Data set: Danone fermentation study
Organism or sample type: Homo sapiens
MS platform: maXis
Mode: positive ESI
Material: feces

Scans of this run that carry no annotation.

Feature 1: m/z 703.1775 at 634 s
99.0764	47.9
117.0908	100.0
186.1239	76.3
267.1796	59.7
325.2179	44.8
365.1310	81.3
380.2490	47.2
447.2867	57.1
679.4555	80.8
699.4844	49.8

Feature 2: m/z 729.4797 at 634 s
685.4333	100.0
686.4336	47.3
687.4425	21.0
706.1468	59.7
706.4809	53.1
706.8134	36.9
707.1646	21.1
725.8212	18.2
727.4686	68.9
727.9663	42.7

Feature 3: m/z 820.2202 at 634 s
87.0448	59.1
90.9800	28.5
418.2457	26.4
567.4278	28.0
802.8912	48.7
816.0532	61.7
816.5674	67.4
817.6021	30.1
817.6581	31.6
818.5778	100.0

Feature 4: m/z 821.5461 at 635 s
87.0434	15.4
802.8828	17.2
803.2227	14.7
803.5509	12.1
818.0658	7.5
818.2369	14.3
818.5625	8.9
818.9236	15.8
819.9062	24.4
821.5533	100.0

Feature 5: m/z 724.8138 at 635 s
685.4334	100.0
686.4465	36.9
704.9637	9.0
706.1457	34.1
706.4781	39.9
706.8170	22.1
707.1511	10.0
721.4658	11.5
722.6210	12.5
724.8078	48.5

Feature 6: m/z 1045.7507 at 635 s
447.2914	18.2
621.4162	19.9
679.4616	24.4
795.5349	36.4
911.6271	20.6
912.6293	18.6
1042.7773	18.9
1043.7939	24.1
1044.2219	27.8
1045.7573	100.0

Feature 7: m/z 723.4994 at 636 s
87.0435	15.6
331.2019	13.0
337.0980	13.0
685.4301	100.0
686.4367	33.6
706.1462	36.0
706.4940	19.0
719.9775	15.9
721.4587	18.5
721.4943	32.7

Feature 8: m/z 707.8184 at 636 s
365.1340	6.4
705.4656	6.5
705.8027	5.5
706.1474	100.0
707.8241	3.6

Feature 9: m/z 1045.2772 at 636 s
99.0814	62.8
215.1435	44.3
563.3831	46.0
621.4117	73.4
679.4592	100.0
737.4885	48.7
795.5446	62.0
1024.6757	41.6
1042.7849	43.4
1043.0396	49.6

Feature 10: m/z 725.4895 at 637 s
87.0431	16.9
685.4354	98.9
686.4370	26.4
706.1478	54.2
706.4888	40.5
706.8218	18.5
723.1619	28.7
723.4926	26.3
723.8225	24.1
725.4897	100.0

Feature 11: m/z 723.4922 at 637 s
87.0451	26.0
117.0915	17.8
186.1265	16.2
685.4357	100.0
686.4351	43.9
706.1399	19.3
720.5172	16.0
721.5001	19.3
721.8480	17.8
723.4855	20.5

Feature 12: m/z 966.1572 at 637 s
157.1229	14.5
337.1048	15.6
415.2364	14.9
962.1490	13.4
962.6487	24.4
963.1780	26.7
963.5997	14.5
963.6622	18.3
964.1877	16.8
966.1527	100.0

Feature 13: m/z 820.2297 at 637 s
87.0423	62.5
117.0899	26.1
229.1414	23.9
258.1607	25.0
803.2138	27.9
816.0585	100.0
816.5623	23.5
816.6466	34.9
818.5808	49.6
820.2357	99.6

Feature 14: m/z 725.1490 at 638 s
87.0431	14.0
229.1427	10.9
685.4354	46.7
686.4380	31.6
706.1481	11.0
706.4801	32.9
706.8127	10.5
723.1627	18.7
723.4943	25.8
725.1512	100.0

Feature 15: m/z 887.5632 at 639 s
475.2066	9.1
531.2489	16.6
549.2480	12.8
559.2375	19.9
591.2606	59.0
592.2573	27.6
609.2662	24.8
610.2669	14.8
885.6501	11.9
887.5672	100.0

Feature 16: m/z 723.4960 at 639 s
81.0327	26.4
87.0434	100.0
117.0880	21.1
203.1255	20.3
685.4353	95.8
686.4351	54.2
706.1454	19.4
706.4909	26.7
721.5125	35.8
723.4952	55.8

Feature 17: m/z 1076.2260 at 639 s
87.0440	9.7
115.0731	7.1
157.1208	8.3
1047.7344	11.1
1048.7393	6.8
1052.7159	6.8
1054.2214	8.1
1073.2585	8.1
1073.7458	9.6
1076.2198	100.0

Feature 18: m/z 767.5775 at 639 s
101.0703	100.0
612.9486	9.4
699.5839	70.0
700.5879	46.8
706.8121	12.7
764.1772	16.8
764.5071	9.6
765.4949	13.3
765.6424	11.4
766.0201	13.8

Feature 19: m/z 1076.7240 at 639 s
87.0414	8.2
747.4789	6.1
1048.2250	11.0
1053.2218	6.7
1054.2427	8.0
1073.2330	16.7
1073.7458	34.2
1074.2450	21.6
1074.7606	13.2
1076.7345	100.0

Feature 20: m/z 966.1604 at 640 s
226.9552	17.2
944.1465	10.5
961.6568	16.2
962.6652	10.5
963.1692	16.7
963.2703	8.8
963.6476	17.7
963.6953	25.8
964.1743	11.7
966.1515	100.0

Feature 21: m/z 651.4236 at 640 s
265.2767	3.2
337.0544	4.8
337.1040	100.0
338.1090	26.2
617.3913	3.9
647.4226	3.4
648.0975	10.6
648.4419	8.0
648.7728	9.3
649.4120	4.7

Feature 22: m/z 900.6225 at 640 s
496.3356	19.7
879.5858	24.5
879.9343	20.3
897.3685	21.0
897.6707	20.0
897.7093	30.3
897.8686	20.3
898.3095	22.1
898.6430	23.4
900.6294	100.0

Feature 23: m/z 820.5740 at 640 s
81.0290	37.2
87.0443	65.4
203.1284	39.3
287.1811	42.9
707.4586	37.2
803.2166	36.1
818.5787	58.6
818.6221	72.8
818.9232	46.6
820.5703	100.0

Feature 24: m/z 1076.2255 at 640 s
87.0425	9.4
226.9648	3.8
341.1940	3.3
1047.7292	5.9
1053.7030	3.9
1073.2516	19.2
1073.6738	4.5
1073.7382	27.1
1074.2402	17.1
1076.2214	100.0

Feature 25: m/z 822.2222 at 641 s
87.0438	16.4
802.8911	10.4
803.2272	16.2
818.5901	8.7
818.8848	10.6
819.4696	8.2
819.8902	38.9
820.2349	50.0
820.5623	35.6
822.2207	100.0

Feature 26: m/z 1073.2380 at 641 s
81.0283	17.8
87.0432	45.7
203.1207	14.9
226.9482	17.4
344.2203	15.4
455.3364	14.9
1052.7041	32.0
1053.2203	33.2
1069.6945	14.9
1073.2501	100.0

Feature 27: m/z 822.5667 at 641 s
87.0441	28.0
117.0938	15.3
803.2231	28.4
803.5610	18.7
819.8981	42.6
820.2373	36.6
820.5493	50.5
820.9075	27.3
821.0460	15.1
822.5550	100.0

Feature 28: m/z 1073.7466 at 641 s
81.0293	21.6
87.0444	74.6
203.1275	28.4
748.1984	15.5
822.9116	15.5
1030.7133	16.4
1052.7119	26.7
1053.7292	20.3
1070.7655	27.1
1073.7488	100.0

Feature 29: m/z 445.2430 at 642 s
179.0772	3.3
208.0634	4.5
260.0600	4.4
341.1992	5.3
376.9415	4.0
389.1675	3.8
399.2424	6.7
400.2294	5.9
443.3342	24.9
445.2385	100.0

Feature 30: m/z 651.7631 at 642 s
337.0593	5.0
337.1035	100.0
338.1066	13.8
648.1079	4.9
648.4470	9.1
649.4681	6.8
649.7838	6.0
651.7650	10.3
